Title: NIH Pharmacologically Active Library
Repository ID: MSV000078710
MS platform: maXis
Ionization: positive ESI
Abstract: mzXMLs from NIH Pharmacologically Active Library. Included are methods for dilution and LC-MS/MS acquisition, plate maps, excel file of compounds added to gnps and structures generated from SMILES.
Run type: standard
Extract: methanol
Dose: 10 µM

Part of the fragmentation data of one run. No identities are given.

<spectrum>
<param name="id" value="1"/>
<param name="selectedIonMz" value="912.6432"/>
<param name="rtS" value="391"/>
<Mz>135.0116 152.1362 240.1039 250.1799 363.7824 368.2030 389.8648 425.8459 538.1704 553.3696 684.2682 685.4378 686.4391 687.4443 747.4725 758.0770 802.5100 827.7100</Mz>
<rel>24 25 20 37 20 20 20 24 19 21 19 100 55 28 18 22 27 19</rel>
</spectrum>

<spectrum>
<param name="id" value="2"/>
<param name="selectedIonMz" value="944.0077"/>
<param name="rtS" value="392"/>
<Mz>221.0946 226.9540 251.0160 278.2088 278.2652 319.0406 508.7796 646.6082 651.6486 681.7767 685.4338 686.4384 687.4465 736.4943 812.5093 859.7009 902.0034 941.9653</Mz>
<rel>22 20 20 20 22 23 19 19 21 29 100 34 28 22 24 33 22 21</rel>
</spectrum>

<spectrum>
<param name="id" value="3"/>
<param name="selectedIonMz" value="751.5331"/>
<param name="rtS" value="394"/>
<Mz>118.9418 119.0895 277.1081 288.8523 356.0238 417.2733 474.3100 549.6685 643.0359 649.9891 670.9080 678.4505 685.4294 686.4327 686.4542 692.4202 709.3992 712.3635</Mz>
<rel>41 34 37 40 37 39 46 38 37 36 34 36 100 34 55 36 31 31</rel>
</spectrum>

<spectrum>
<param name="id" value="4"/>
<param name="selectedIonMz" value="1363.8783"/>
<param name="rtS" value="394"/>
<Mz>111.9794 226.9393 450.8288 454.0886 552.4296 580.1293 602.1458 632.4760 637.2952 686.4157 701.4067 702.4116 703.4372 705.4058 797.7538 822.2460 947.1474 1182.5414</Mz>
<rel>19 22 17 18 18 23 18 19 19 25 100 71 18 21 18 21 17 19</rel>
</spectrum>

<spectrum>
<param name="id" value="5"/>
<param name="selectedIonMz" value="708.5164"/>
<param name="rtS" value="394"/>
<Mz>108.8715 183.0692 189.0196 198.0340 364.1625 372.0208 373.7926 439.2003 439.2532 440.1922 494.9009 495.2496 496.2672 497.2583 551.3077 553.3390 582.1011 657.4081</Mz>
<rel>38 40 37 43 49 37 39 67 38 49 38 77 52 38 100 40 38 46</rel>
</spectrum>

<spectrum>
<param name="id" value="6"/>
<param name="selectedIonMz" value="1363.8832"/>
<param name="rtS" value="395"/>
<Mz>305.0560 312.7480 376.8116 385.2067 587.4868 663.4229 687.4484 698.6505 701.2095 701.4117 702.4089 703.4026 704.4360 705.5853 705.8180 708.5067 1025.8969 1140.0310</Mz>
<rel>17 16 21 20 31 18 18 18 17 100 67 26 18 17 17 17 19 17</rel>
</spectrum>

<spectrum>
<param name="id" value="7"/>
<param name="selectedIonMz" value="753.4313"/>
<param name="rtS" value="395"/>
<Mz>239.1798 336.8441 383.1430 435.2330 461.9128 467.5506 473.1489 484.8662 495.2463 531.7860 652.7776 685.2689 685.3418 685.4345 686.4400 709.3810 742.3345 751.4780</Mz>
<rel>36 22 19 23 19 20 19 27 19 20 16 17 23 100 37 36 20 23</rel>
</spectrum>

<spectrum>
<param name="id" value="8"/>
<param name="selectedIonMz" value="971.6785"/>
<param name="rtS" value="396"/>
<Mz>226.9510 248.1609 273.2581 304.3297 305.2122 309.1282 309.1396 310.2116 311.1553 311.2549 312.2059 542.8206 600.6027 626.4182 685.4282 686.4369 687.4221 687.4675</Mz>
<rel>9 9 10 9 9 11 17 10 9 17 10 10 9 10 100 59 12 14</rel>
</spectrum>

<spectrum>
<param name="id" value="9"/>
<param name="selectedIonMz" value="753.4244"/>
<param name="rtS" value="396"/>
<Mz>123.0419 257.1450 266.1752 309.8752 320.3217 331.2166 367.9815 400.1770 496.2030 512.2872 531.1844 684.8098 685.4352 686.4297 691.4036 709.3676 735.1608 751.5045</Mz>
<rel>32 30 30 30 30 30 44 31 37 40 29 30 100 85 30 30 30 32</rel>
</spectrum>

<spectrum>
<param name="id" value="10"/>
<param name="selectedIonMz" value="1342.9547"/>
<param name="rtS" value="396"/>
<Mz>158.9570 495.2697 519.7529 551.3235 552.3306 607.3810 608.3990 651.3183 663.4424 664.4451 665.4481 685.2981 685.4334 685.7010 686.4368 686.5904 687.4335 726.4480</Mz>
<rel>3 3 3 4 5 4 4 2 11 3 3 5 100 4 48 3 10 3</rel>
</spectrum>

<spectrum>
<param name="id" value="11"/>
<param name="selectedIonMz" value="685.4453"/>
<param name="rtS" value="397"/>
<Mz>157.0981 229.1481 255.1606 353.7252 359.0191 479.4555 496.2527 528.8112 552.3162 571.1902 609.3853 625.3452 628.1532 654.9962 681.2522 682.0732 683.3057 683.7740</Mz>
<rel>60 58 53 62 53 53 100 59 100 53 52 50 52 54 62 50 53 51</rel>
</spectrum>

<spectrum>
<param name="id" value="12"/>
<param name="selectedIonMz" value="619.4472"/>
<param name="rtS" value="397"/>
<Mz>157.0981 225.8909 251.1454 251.1832 252.8673 288.9164 295.2053 311.3696 359.1322 363.1413 369.7477 389.1304 401.2529 495.2726 503.3444 545.3835 617.2864 619.4390</Mz>
<rel>8 9 9 7 7 8 7 7 7 11 10 7 11 7 8 8 8 100</rel>
</spectrum>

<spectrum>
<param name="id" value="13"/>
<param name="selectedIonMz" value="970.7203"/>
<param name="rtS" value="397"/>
<Mz>238.9151 304.3124 308.2623 309.1365 309.1987 310.2153 311.2447 312.2701 341.7159 365.1352 628.0884 660.5651 685.4319 686.4363 687.4329 688.4523 701.4199 703.4666</Mz>
<rel>13 22 12 22 26 13 12 12 13 12 14 13 95 100 22 20 14 19</rel>
</spectrum>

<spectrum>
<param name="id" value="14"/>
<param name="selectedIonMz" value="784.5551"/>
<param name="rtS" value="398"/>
<Mz>107.0743 118.1010 122.0974 123.0882 127.0704 166.1581 320.9562 327.1759 506.4032 539.2885 569.6448 685.4173 685.5186 686.4221 687.4584 747.4163 747.9027 765.3665</Mz>
<rel>27 32 100 30 36 42 24 27 24 24 24 34 24 47 25 24 28 25</rel>
</spectrum>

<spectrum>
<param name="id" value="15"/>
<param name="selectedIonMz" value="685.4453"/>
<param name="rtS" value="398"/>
<Mz>148.1249 375.3758 384.1450 391.2576 408.9201 410.2816 472.0846 493.5293 496.2674 497.2746 503.8539 567.0545 599.2287 611.2737 632.1956 653.7441 683.6600 683.9202</Mz>
<rel>71 60 100 70 62 69 83 58 87 95 58 74 61 57 65 66 65 79</rel>
</spectrum>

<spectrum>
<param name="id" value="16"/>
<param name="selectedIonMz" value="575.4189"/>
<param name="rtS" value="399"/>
<Mz>147.0804 155.8087 290.7598 291.7142 319.1832 326.8450 372.1744 373.8118 389.2485 391.0372 425.1772 447.2986 489.3819 501.1057 508.7711 559.3792 567.2915 575.4124</Mz>
<rel>9 9 8 11 8 8 9 11 9 12 10 8 8 11 8 13 11 100</rel>
</spectrum>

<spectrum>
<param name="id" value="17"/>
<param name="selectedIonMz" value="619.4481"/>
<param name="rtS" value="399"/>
<Mz>163.1041 217.1001 218.8573 219.0900 241.7941 242.9188 248.9205 252.1463 381.7574 385.1754 394.4806 491.5770 494.2459 503.3581 577.2996 587.8390 591.9478 617.3808</Mz>
<rel>79 50 85 59 52 47 62 79 50 65 50 49 100 71 49 61 50 61</rel>
</spectrum>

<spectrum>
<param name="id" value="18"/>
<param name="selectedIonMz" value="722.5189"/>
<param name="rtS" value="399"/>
<Mz>235.8396 236.9259 267.8797 371.7176 383.2755 439.2007 495.2638 523.0013 551.3215 551.3635 583.7637 607.3933 636.7877 661.8604 682.6039 683.4206 685.4316 686.4349</Mz>
<rel>4 4 4 4 4 4 7 4 8 4 4 7 4 4 4 4 100 14</rel>
</spectrum>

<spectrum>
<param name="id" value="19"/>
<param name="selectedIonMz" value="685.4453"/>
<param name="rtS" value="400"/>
<Mz>213.2580 287.0352 320.8600 348.8759 349.8543 364.2384 383.1586 440.2022 441.2014 496.2639 497.2746 498.1205 541.5373 578.5243 625.9456 677.6365 682.5882 685.4351</Mz>
<rel>1 1 1 1 1 1 1 2 2 2 3 1 1 1 1 1 1 100</rel>
</spectrum>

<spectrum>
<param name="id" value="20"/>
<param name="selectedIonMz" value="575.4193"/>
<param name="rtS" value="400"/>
<Mz>102.0720 167.8274 186.0895 196.9292 202.0593 208.1073 217.1059 220.9853 279.8247 283.2644 316.8654 333.2084 374.8900 382.8236 385.1675 394.3184 411.2415 537.0310</Mz>
<rel>60 90 55 69 57 100 71 57 74 81 60 57 62 59 66 62 81 59</rel>
</spectrum>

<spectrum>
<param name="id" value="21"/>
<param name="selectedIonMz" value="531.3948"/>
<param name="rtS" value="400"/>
<Mz>145.0478 147.0851 149.1367 231.1470 248.1204 256.9793 318.1208 321.9269 331.1734 357.2866 371.1652 378.2113 396.6814 411.2617 438.4776 463.7025 491.3430 513.5903</Mz>
<rel>86 88 61 68 82 73 64 61 64 100 75 71 77 66 98 84 80 64</rel>
</spectrum>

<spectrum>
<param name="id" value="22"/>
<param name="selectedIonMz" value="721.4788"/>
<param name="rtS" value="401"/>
<Mz>177.1053 286.9105 327.2372 347.2088 383.1196 390.2267 433.0226 439.2100 440.2085 457.1769 495.2631 551.3284 607.3692 608.3984 634.7451 685.4335 686.4102 721.4865</Mz>
<rel>10 9 10 11 10 9 9 9 11 9 10 17 13 10 9 100 11 26</rel>
</spectrum>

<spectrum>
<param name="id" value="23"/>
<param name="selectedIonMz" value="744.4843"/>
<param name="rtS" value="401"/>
<Mz>166.0300 247.0869 301.0750 363.9156 402.1226 409.7575 427.2726 456.1774 495.2639 531.2216 551.3119 588.2684 677.4966 685.4326 686.4378 687.4419 726.2950 744.4751</Mz>
<rel>20 23 25 24 27 23 26 29 48 25 20 23 21 100 46 31 24 34</rel>
</spectrum>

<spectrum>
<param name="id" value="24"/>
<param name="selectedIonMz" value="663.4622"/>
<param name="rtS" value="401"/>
<Mz>147.1186 251.0463 307.1110 327.0771 328.0805 363.1675 383.1390 384.1413 439.2015 440.2056 441.2091 495.2639 496.2701 497.2721 551.3271 552.3266 607.3879 608.3887</Mz>
<rel>6 8 9 33 14 4 60 20 88 19 5 100 29 4 37 15 8 5</rel>
</spectrum>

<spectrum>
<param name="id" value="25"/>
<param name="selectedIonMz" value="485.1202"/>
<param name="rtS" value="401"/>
<Mz>107.0888 212.8397 226.0046 246.9680 258.8907 283.0400 285.0122 302.2813 345.1794 359.1776 364.2801 366.1857 366.4181 400.0499 412.4976 420.0178 452.7364 454.3555</Mz>
<rel>100 73 66 71 77 75 66 95 82 46 84 88 66 64 68 66 66 48</rel>
</spectrum>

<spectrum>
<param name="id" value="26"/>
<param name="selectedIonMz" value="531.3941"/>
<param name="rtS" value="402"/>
<Mz>157.9875 165.0901 165.1668 194.9345 246.8742 251.0886 262.1223 290.8683 337.0924 345.0722 349.1696 357.7682 371.2303 401.2331 487.3277 488.3388 494.8830 498.0760</Mz>
<rel>81 85 96 58 69 85 71 77 100 54 58 56 79 67 81 60 79 58</rel>
</spectrum>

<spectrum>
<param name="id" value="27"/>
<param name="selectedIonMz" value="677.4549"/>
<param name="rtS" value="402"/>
<Mz>157.1081 307.1127 340.8520 353.1715 355.7345 383.1417 384.1379 439.2009 459.7295 472.8371 495.2639 496.2690 551.3270 552.3333 607.3920 608.3996 663.4598 663.5662</Mz>
<rel>14 23 15 12 16 30 12 30 15 13 100 20 37 35 34 40 16 16</rel>
</spectrum>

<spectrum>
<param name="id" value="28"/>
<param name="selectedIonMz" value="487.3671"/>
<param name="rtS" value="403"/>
<Mz>119.0851 154.1065 185.8940 187.9129 216.8742 217.9219 263.9040 281.2948 286.1322 290.8309 330.7714 354.7479 355.2129 401.9948 427.1738 432.8776 455.0472 482.0477</Mz>
<rel>100 66 70 75 81 85 96 51 81 79 38 74 74 42 66 89 96 45</rel>
</spectrum>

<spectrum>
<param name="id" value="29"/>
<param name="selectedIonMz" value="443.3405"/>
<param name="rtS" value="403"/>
<Mz>103.0556 107.0867 129.0682 161.1350 163.1091 191.1516 194.0241 231.0834 238.9182 319.0230 325.1347 338.6508 352.6790 353.6801 354.1783 354.6818 358.1899 389.2051</Mz>
<rel>41 34 42 41 34 37 33 39 33 39 45 43 65 100 44 45 37 35</rel>
</spectrum>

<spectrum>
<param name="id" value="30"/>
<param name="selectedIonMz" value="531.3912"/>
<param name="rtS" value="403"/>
<Mz>143.9687 149.9033 155.9626 166.8747 219.1694 239.0689 270.0370 288.9096 293.8971 329.1589 364.1965 377.2365 419.2023 479.7215 487.3188 487.8242 495.2726 529.4202</Mz>
<rel>56 34 33 59 43 53 45 29 49 30 35 30 27 23 100 41 39 19</rel>
</spectrum>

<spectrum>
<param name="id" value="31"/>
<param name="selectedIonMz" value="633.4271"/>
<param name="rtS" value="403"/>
<Mz>205.0265 246.9711 269.9030 287.2510 380.3702 381.1547 387.0368 434.2908 438.8985 501.0564 575.3499 588.4034 595.2837 599.3697 631.4248</Mz>
<rel>36 78 53 65 65 62 64 42 65 45 44 42 100 76 45</rel>
</spectrum>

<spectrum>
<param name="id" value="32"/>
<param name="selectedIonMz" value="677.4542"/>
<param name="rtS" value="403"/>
<Mz>288.9198 307.1217 363.1793 381.7417 382.9948 383.1370 439.2049 495.0955 495.2664 496.2425 496.2726 545.9739 551.3255 552.3249 607.3832 629.3909 663.4175 677.4623</Mz>
<rel>16 17 24 18 15 30 22 15 100 24 24 15 77 18 29 16 21 30</rel>
</spectrum>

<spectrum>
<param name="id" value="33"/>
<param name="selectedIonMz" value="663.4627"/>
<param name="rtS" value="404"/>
<Mz>147.1183 251.0456 252.0528 307.1055 327.0792 383.1399 384.1446 385.1441 439.2020 440.2040 441.2103 495.2650 496.2682 497.2717 551.3287 552.3304 607.3895 608.3951</Mz>
<rel>4 17 5 7 40 82 20 7 87 28 9 100 29 11 47 19 13 8</rel>
</spectrum>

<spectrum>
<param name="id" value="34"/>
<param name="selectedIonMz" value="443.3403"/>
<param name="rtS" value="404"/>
<Mz>147.1141 155.9701 228.1309 264.0462 291.2383 324.1983 325.1483 351.2329 352.0054 352.6826 353.1839 353.6689 381.1547 388.1848 403.2003 417.2160 418.7134 421.0503</Mz>
<rel>77 68 82 85 79 69 81 69 74 84 90 90 76 90 100 73 66 71</rel>
</spectrum>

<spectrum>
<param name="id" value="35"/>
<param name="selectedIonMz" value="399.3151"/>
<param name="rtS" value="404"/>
<Mz>82.1137 107.0002 110.8784 144.1073 164.9239 184.0047 201.1465 231.9949 239.1120 244.1392 262.0555 292.8846 301.1163 325.1415 328.0405 366.9058 379.8968 397.2998</Mz>
<rel>63 69 89 100 87 68 74 77 66 74 71 69 60 77 71 77 68 60</rel>
</spectrum>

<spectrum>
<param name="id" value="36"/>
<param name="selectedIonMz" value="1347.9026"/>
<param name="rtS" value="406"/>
<Mz>685.4341 686.4366 687.4397 688.4451</Mz>
<rel>100 43 13 3</rel>
</spectrum>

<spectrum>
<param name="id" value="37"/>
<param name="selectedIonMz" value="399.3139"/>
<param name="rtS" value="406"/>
<Mz>91.0538 96.0430 105.0697 129.0705 145.9937 162.1168 171.1048 171.8920 191.1427 205.1006 251.0161 254.8207 278.0895 291.0890 305.9012 311.1415 358.1599 397.3515</Mz>
<rel>69 51 57 56 79 50 59 49 100 46 85 46 71 60 50 75 54 62</rel>
</spectrum>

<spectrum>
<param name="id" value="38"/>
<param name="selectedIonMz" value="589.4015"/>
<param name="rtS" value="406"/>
<Mz>143.0151 168.0079 178.1717 204.0531 302.8768 311.1977 322.1019 324.2020 331.1335 344.8024 407.8662 432.8694 518.3734 531.0839 559.2990 562.3248 587.3998 587.8340</Mz>
<rel>65 65 44 100 64 89 35 56 84 58 24 55 35 38 62 38 47 84</rel>
</spectrum>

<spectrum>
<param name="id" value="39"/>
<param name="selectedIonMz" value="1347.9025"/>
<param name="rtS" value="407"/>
<Mz>685.4352 686.4383 687.4402</Mz>
<rel>100 45 10</rel>
</spectrum>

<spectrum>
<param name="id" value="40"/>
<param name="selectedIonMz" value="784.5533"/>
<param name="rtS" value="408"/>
<Mz>66.9772 122.0977 123.0974 124.0864 184.8835 192.1603 293.8805 295.0861 371.3382 383.1456 399.9071 495.2778 608.3889 669.4144 685.4313 687.4446 747.4033 782.5486</Mz>
<rel>27 100 24 23 20 21 17 18 22 22 18 17 32 19 52 23 31 19</rel>
</spectrum>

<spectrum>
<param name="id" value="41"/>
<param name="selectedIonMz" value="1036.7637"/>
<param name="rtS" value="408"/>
<Mz>122.0881 233.1609 255.1547 262.8708 358.7029 371.1606 374.1201 374.1548 374.3033 375.3099 377.1514 610.8807 634.9866 685.4353 686.4387 687.4700 819.3614 850.3503</Mz>
<rel>11 15 10 12 11 14 10 12 100 19 11 11 12 22 21 11 11 11</rel>
</spectrum>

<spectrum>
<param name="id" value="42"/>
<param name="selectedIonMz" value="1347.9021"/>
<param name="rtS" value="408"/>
<Mz>685.4348 686.4374 687.4401</Mz>
<rel>100 56 13</rel>
</spectrum>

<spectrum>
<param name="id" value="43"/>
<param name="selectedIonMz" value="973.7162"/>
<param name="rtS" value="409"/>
<Mz>103.9284 151.1023 160.9660 209.0704 243.9406 283.2613 307.1909 309.0880 309.1236 309.2610 311.2457 312.2593 313.1908 313.2231 370.8473 646.0173 685.4334 686.4318</Mz>
<rel>29 27 23 24 22 24 23 23 38 26 61 32 23 23 21 25 67 100</rel>
</spectrum>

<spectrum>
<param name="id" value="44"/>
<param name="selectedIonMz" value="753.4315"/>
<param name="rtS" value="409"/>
<Mz>215.9113 253.0797 334.9330 348.8465 404.3131 523.2185 531.7451 642.9150 685.4252 686.4376 687.4312 693.3495 695.3511 709.3702 710.3806 747.3867 749.4898 751.4758</Mz>
<rel>28 21 22 21 21 24 26 26 100 35 29 28 28 23 29 21 23 46</rel>
</spectrum>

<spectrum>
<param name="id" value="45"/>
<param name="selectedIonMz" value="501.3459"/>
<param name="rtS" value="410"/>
<Mz>171.1179 184.8103 196.0950 203.0309 283.2042 292.0407 297.8513 317.3156 337.0779 339.7727 343.1636 347.1088 355.2094 371.2343 401.1894 415.1822 499.2407 499.3652</Mz>
<rel>75 43 100 46 54 49 46 35 49 49 65 62 62 35 55 55 38 63</rel>
</spectrum>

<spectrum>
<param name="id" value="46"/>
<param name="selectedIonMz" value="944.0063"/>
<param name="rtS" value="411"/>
<Mz>135.9709 152.0628 158.9544 177.1028 200.1993 277.8441 279.1901 282.1936 283.2164 284.2456 504.5913 551.3215 607.4172 685.4425 686.4310 687.4403 688.4561 778.4111</Mz>
<rel>31 42 36 34 42 31 33 57 47 36 36 36 33 74 100 35 33 35</rel>
</spectrum>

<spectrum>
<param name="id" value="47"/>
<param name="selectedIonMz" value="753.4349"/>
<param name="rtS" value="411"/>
<Mz>94.0658 94.0966 189.1811 301.8249 366.1478 423.1851 526.7997 595.8135 665.1261 685.4354 686.4396 697.6461 709.3727 711.3749 712.3721 749.5480 751.1562 751.5226</Mz>
<rel>21 21 19 21 22 22 22 19 23 67 100 21 25 35 21 20 26 20</rel>
</spectrum>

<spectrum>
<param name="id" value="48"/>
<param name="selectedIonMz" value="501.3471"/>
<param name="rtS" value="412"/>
<Mz>156.7990 172.1061 174.1330 174.9139 184.8915 215.0289 225.0424 241.1972 249.1486 269.8770 270.9833 320.0479 340.2755 347.7321 351.2109 357.2755 455.3406 484.2136</Mz>
<rel>81 79 98 75 71 75 62 96 77 87 50 75 58 50 69 100 52 44</rel>
</spectrum>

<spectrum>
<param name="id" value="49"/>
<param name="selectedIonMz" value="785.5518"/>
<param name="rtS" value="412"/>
<Mz>68.8948 106.0656 121.0851 122.0977 122.1166 123.0976 219.1607 250.1782 251.0538 383.1510 439.1843 505.3338 539.3584 685.4189 685.4363 686.4166 686.4486 738.4356</Mz>
<rel>18 14 20 100 19 29 14 15 15 15 16 16 14 33 38 16 17 15</rel>
</spectrum>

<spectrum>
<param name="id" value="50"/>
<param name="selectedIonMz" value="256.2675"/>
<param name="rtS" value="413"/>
<Mz>116.1024 120.0448 125.0258 129.0681 135.9429 148.1079 156.1690 171.1011 182.0818 187.0899 200.1456 201.1944 209.1009 210.1247 212.2477 215.1162 229.0939 254.3156</Mz>
<rel>48 48 67 53 59 52 47 100 47 53 48 51 53 51 53 56 55 68</rel>
</spectrum>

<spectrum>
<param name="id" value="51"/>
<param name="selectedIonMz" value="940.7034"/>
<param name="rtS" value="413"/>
<Mz>189.1536 200.2076 275.1697 276.2619 276.2868 278.1060 279.1869 283.2207 328.2279 385.1752 601.4666 606.3135 606.4114 685.4330 686.4393 687.4368 766.1925 925.5874</Mz>
<rel>8 5 5 4 5 5 12 5 5 5 6 5 5 100 54 12 5 5</rel>
</spectrum>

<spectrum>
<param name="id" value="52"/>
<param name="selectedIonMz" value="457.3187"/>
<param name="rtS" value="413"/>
<Mz>79.0799 156.1565 184.8886 186.8476 226.0135 239.1458 270.0762 300.1046 313.2478 324.1804 331.1985 369.2770 373.6923 391.1431 419.1737 440.3924 454.3808 454.4105</Mz>
<rel>100 49 57 59 49 52 62 41 54 43 49 38 41 61 39 35 39 42</rel>
</spectrum>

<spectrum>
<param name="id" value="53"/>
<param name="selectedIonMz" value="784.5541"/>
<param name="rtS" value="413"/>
<Mz>47.0354 107.0734 122.0963 123.0944 124.0837 161.0592 242.9217 440.0541 443.9958 479.3945 495.2457 496.2523 549.1081 551.3221 561.3433 607.3824 686.4432 747.3762</Mz>
<rel>24 43 100 73 21 21 19 26 21 23 21 23 21 51 21 24 25 22</rel>
</spectrum>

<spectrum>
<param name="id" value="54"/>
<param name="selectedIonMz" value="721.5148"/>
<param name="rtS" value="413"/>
<Mz>112.0888 328.0866 354.9090 363.1535 439.1953 495.2619 551.3206 552.3448 608.4275 662.4898 663.4453 682.9155 684.1122 685.4299 686.4585 719.4506 719.5468 721.5078</Mz>
<rel>6 6 6 6 13 13 13 12 6 6 9 7 7 100 6 8 6 37</rel>
</spectrum>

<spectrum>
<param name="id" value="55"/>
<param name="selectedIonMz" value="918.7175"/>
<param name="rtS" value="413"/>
<Mz>153.9830 256.2013 321.9216 434.2575 439.1953 495.2615 496.2671 545.9560 551.3275 565.9633 607.3792 607.4077 608.4064 657.9684 677.9800 685.4322 789.9905 791.0010</Mz>
<rel>33 45 39 32 79 62 38 36 30 66 100 52 34 31 62 39 49 42</rel>
</spectrum>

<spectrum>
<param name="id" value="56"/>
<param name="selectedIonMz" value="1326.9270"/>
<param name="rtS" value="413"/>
<Mz>198.1263 218.0776 288.2165 373.8116 383.1324 385.1478 495.2679 496.2633 529.2231 551.3223 552.3242 607.3865 608.4080 663.4502 664.4431 685.4172 686.4232 1046.7767</Mz>
<rel>21 24 22 21 22 27 72 29 32 100 25 66 38 93 36 21 27 21</rel>
</spectrum>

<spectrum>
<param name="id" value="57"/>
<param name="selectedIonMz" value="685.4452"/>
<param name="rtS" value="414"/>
<Mz>282.2974 307.1037 384.1452 439.2013 441.2124 448.0821 475.3076 483.0145 499.4055 520.7056 534.4241 608.3922 608.5560 612.3325 628.1939 643.4572 683.4297 683.6448</Mz>
<rel>40 44 42 48 100 37 37 43 44 38 38 46 51 43 39 40 43 40</rel>
</spectrum>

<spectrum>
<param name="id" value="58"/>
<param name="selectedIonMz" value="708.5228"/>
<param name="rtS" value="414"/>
<Mz>251.0479 327.1655 374.3009 376.8080 379.3001 439.2127 440.2146 441.1869 495.2623 496.2635 533.2239 552.3149 552.3462 607.3833 608.3909 618.6230 663.4473 689.4646</Mz>
<rel>44 41 38 38 40 74 52 38 84 96 40 56 38 100 62 47 82 39</rel>
</spectrum>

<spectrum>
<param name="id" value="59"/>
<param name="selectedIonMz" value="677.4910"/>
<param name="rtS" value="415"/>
<Mz>147.1200 307.1002 307.8749 383.1355 384.1303 439.2026 440.1958 441.3190 495.2647 495.8802 496.2685 551.3242 552.3364 607.3919 609.4204 663.4481 675.4939 675.9354</Mz>
<rel>9 14 8 36 8 54 11 9 100 8 23 48 16 41 11 9 8 8</rel>
</spectrum>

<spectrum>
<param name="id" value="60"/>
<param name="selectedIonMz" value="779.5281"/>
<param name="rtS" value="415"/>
<Mz>113.1090 122.0981 264.0983 267.9482 332.8564 336.9868 337.1293 420.9609 439.2243 471.1599 495.2776 496.2831 506.7667 548.0501 552.3316 582.1158 693.9453 733.4955</Mz>
<rel>33 100 24 32 35 32 35 22 31 24 24 28 22 27 22 24 22 29</rel>
</spectrum>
